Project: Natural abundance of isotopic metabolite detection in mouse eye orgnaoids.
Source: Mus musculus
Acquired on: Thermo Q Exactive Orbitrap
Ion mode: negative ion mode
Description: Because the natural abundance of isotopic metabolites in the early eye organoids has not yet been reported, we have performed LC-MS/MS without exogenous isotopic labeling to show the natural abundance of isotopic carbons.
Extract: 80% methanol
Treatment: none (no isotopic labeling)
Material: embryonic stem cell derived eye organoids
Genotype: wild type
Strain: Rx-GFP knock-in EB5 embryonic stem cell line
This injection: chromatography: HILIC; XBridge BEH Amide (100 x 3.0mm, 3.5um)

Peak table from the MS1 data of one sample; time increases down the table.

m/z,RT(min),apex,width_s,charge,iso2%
175.061,9.27,4.9e4,41,-,-
130.070,9.27,4.8e4,39,-,-
98.968,9.27,3.5e4,13,-,-
89.001,9.30,3.3e5,18,-,-
416.022,9.30,5.6e4,31,-,-
134.895,9.30,4.1e4,25,-,-
299.003,9.30,3.3e4,21,-,-
116.067,9.32,1.6e5,25,-,-
283.029,9.32,1.2e5,48,-,-
175.025,9.32,1.1e5,13,-,-
227.005,9.32,7.6e4,15,-,-
117.068,9.32,6.7e4,7,-,-
182.970,9.32,6.4e4,16,-,-
116.045,9.32,5.5e4,33,-,-
185.082,9.32,3.9e4,36,-,-
184.010,9.32,3.4e4,11,-,-
166.996,9.35,1.9e5,11,-,-
107.046,9.35,1.3e5,101,-,-
173.045,9.35,6.8e4,26,-,-
115.076,9.35,5.8e4,61,-,-
129.932,9.35,4.5e4,8,-,-
88.937,9.38,2.7e5,11,-,-
236.992,9.38,6.5e4,51,-,-
177.040,9.38,4.1e4,33,-,-
116.972,9.40,3.3e5,59,-,-
92.929,9.40,2.8e5,10,-,-
118.041,9.40,2.0e5,121,-,-
99.007,9.40,8.8e4,31,-,-
107.054,9.40,6.0e4,28,-,-
173.082,9.40,3.7e4,23,-,-
211.082,9.43,7.8e4,20,-,-
189.088,9.43,6.3e4,11,-,-
189.040,9.43,5.5e4,16,-,-
137.036,9.43,4.4e4,20,-,-
218.067,9.46,4.4e5,13,1,-
103.004,9.46,2.6e5,15,-,-
145.051,9.46,1.4e5,51,-,-
288.076,9.46,1.4e5,15,-,-
92.059,9.46,1.3e5,51,-,-
132.868,9.46,1.1e5,28,-,-
99.046,9.46,7.8e4,34,-,-
92.026,9.46,5.9e4,21,-,-
247.059,9.46,5.7e4,28,-,-
127.001,9.46,5.6e4,51,-,-
226.103,9.46,3.9e4,21,-,-
302.136,9.46,3.7e4,21,-,-
133.033,9.46,3.5e4,13,-,-
294.096,9.49,1.6e5,31,-,-
348.097,9.49,1.1e5,13,-,-
159.077,9.49,1.0e5,8,-,-
165.971,9.49,8.6e4,29,-,-
125.900,9.49,8.5e4,15,-,-
122.008,9.49,8.4e4,39,-,-
121.032,9.49,6.0e4,23,-,-
116.045,9.49,5.3e4,20,-,-
158.092,9.49,5.1e4,26,-,-
102.020,9.49,4.3e4,10,-,-
137.024,9.49,4.1e4,10,-,-
157.087,9.49,4.1e4,23,-,-
117.056,9.51,7.4e5,130,-,-
117.015,9.51,2.1e5,11,-,-
123.902,9.51,1.7e5,44,-,-
131.044,9.51,9.6e4,46,-,-
97.042,9.51,5.9e4,25,-,-
115.049,9.51,5.7e4,64,-,-
127.897,9.51,3.5e4,23,-,-
214.072,9.54,3.4e5,21,1,-
122.025,9.54,2.1e5,31,-,-
134.865,9.54,6.9e4,34,-,-
308.099,9.54,4.2e4,15,-,-
65.958,9.54,3.7e4,21,-,-
185.118,9.54,3.6e4,13,-,-
185.093,9.54,3.6e4,11,-,-
357.104,9.54,3.5e4,18,-,-
161.057,9.57,1.3e5,15,-,-
202.016,9.57,1.0e5,25,-,-
117.069,9.57,8.4e4,121,-,-
89.043,9.60,3.3e5,15,-,-
187.109,9.60,1.4e5,28,-,-
128.054,9.60,3.6e4,20,-,-
105.067,9.60,3.6e4,15,-,-
89.044,9.62,4.7e5,11,-,-
116.985,9.62,2.2e5,23,-,-
92.929,9.62,2.1e5,11,-,-
230.052,9.62,1.4e5,25,-,-
94.926,9.62,1.3e5,10,-,-
205.989,9.62,9.3e4,23,-,-
199.010,9.62,7.9e4,11,-,-
136.040,9.62,4.4e4,38,-,-
89.033,9.65,3.6e5,15,-,-
190.015,9.65,2.5e5,28,-,-
186.017,9.65,1.3e5,13,-,-
117.026,9.65,9.8e4,16,-,-
149.065,9.65,6.4e4,46,-,-
248.021,9.65,4.5e4,21,-,-
176.093,9.65,4.1e4,15,-,-
132.076,9.65,3.6e4,15,-,-
89.113,9.68,5.4e5,8,-,-
117.015,9.68,4.8e5,11,-,-
117.023,9.68,4.2e5,18,-,-
170.043,9.68,3.6e5,23,-,-
116.986,9.68,1.9e5,25,-,-
68.014,9.68,1.4e5,52,-,-
117.011,9.68,9.7e4,11,-,-
117.028,9.68,6.9e4,16,-,-
73.046,9.68,3.9e4,15,-,-
73.013,9.68,3.6e4,15,-,-
116.068,9.70,1.5e5,49,-,-
239.014,9.70,1.3e5,26,-,-
250.024,9.70,1.1e5,33,-,-
109.012,9.70,6.7e4,21,-,-
429.125,9.70,6.6e4,10,-,-
143.021,9.70,5.1e4,72,-,-
150.056,9.70,5.0e4,8,-,-
63.962,9.73,7.5e5,28,-,-
117.024,9.73,4.7e5,21,-,-
117.015,9.73,4.3e5,15,-,-
64.970,9.73,2.0e5,29,-,-
116.063,9.73,1.6e5,13,-,-
116.885,9.73,9.0e4,18,-,-
125.900,9.73,7.1e4,15,-,-
191.067,9.73,6.4e4,13,-,-
146.082,9.73,5.9e4,11,-,-
389.125,9.73,4.5e4,18,-,-
117.034,9.76,8.2e4,16,-,-
88.032,9.76,4.9e4,8,-,-
118.044,9.79,2.9e5,31,-,-
258.059,9.79,9.5e4,13,-,-
148.080,9.79,5.8e4,46,-,-
67.030,9.79,4.7e4,16,-,-
263.097,9.79,4.6e4,16,-,-
89.044,9.81,5.8e5,11,-,-
89.016,9.81,4.3e5,16,-,-
89.034,9.81,3.1e5,13,-,-
159.086,9.81,4.2e4,28,-,-
117.078,9.81,4.2e4,8,-,-
281.978,9.81,4.2e4,25,-,-
390.093,9.81,3.9e4,11,-,-
249.052,9.84,4.8e5,16,-,-
186.052,9.84,2.9e5,10,-,-
180.088,9.84,2.1e5,21,-,-
136.991,9.84,1.9e5,13,-,-
265.026,9.84,1.5e5,11,-,-
88.038,9.84,1.4e5,29,-,-
420.118,9.84,1.4e5,18,-,-
185.093,9.84,9.5e4,16,-,-
88.063,9.84,8.4e4,34,-,-
228.118,9.84,7.3e4,72,-,-
143.054,9.84,5.7e4,75,-,-
123.056,9.84,5.3e4,20,-,-
311.098,9.84,4.1e4,25,-,-
158.092,9.84,3.8e4,11,-,-
89.113,9.87,5.9e5,11,-,-
298.114,9.87,2.1e5,23,-,-
89.036,9.87,1.9e5,11,-,-
230.064,9.87,1.6e5,23,-,-
126.020,9.87,9.0e4,10,-,-
303.131,9.87,8.3e4,18,-,-
203.029,9.87,7.8e4,46,-,-
399.164,9.87,7.5e4,13,-,-
155.083,9.87,7.4e4,13,-,-
196.061,9.87,7.1e4,23,-,-
116.039,9.87,6.2e4,20,-,-
288.120,9.87,6.0e4,10,-,-
172.019,9.87,5.6e4,38,-,-
285.182,9.87,5.1e4,41,-,-
69.522,9.87,3.9e4,25,-,-
118.017,9.90,4.8e5,7,-,-
430.157,9.90,2.8e5,16,-,-
165.078,9.90,2.5e5,36,-,-
176.056,9.90,1.7e5,20,-,-
292.016,9.90,1.3e5,13,-,-
178.007,9.90,1.1e5,23,-,-
193.017,9.90,9.3e4,11,-,-
229.080,9.90,8.6e4,13,-,-
82.030,9.90,8.1e4,28,-,-
347.076,9.90,7.5e4,11,-,-
275.088,9.90,7.3e4,8,-,-
89.050,9.90,5.5e4,15,-,-
176.009,9.92,2.7e5,20,-,-
130.082,9.92,2.2e5,44,-,-
76.032,9.92,1.1e5,46,-,-
118.035,9.92,1.1e5,8,-,-
379.139,9.92,6.6e4,11,-,-
165.067,9.92,6.1e4,23,-,-
174.032,9.95,3.8e5,7,-,-
118.042,9.95,1.9e5,11,-,-
200.041,9.95,1.8e5,23,-,-
358.136,9.95,1.8e5,21,-,-
315.081,9.95,1.2e5,16,-,-
120.996,9.95,6.1e4,11,-,-
221.066,9.95,4.9e4,28,-,-
231.062,9.98,6.1e5,15,1,-
118.016,9.98,6.0e5,10,-,-
118.084,9.98,5.5e5,16,-,-
115.003,9.98,4.0e5,11,-,-
260.062,9.98,2.9e5,26,-,-
319.100,9.98,2.9e5,20,1,-
177.040,9.98,1.5e5,16,-,-
90.031,9.98,1.0e5,15,-,-
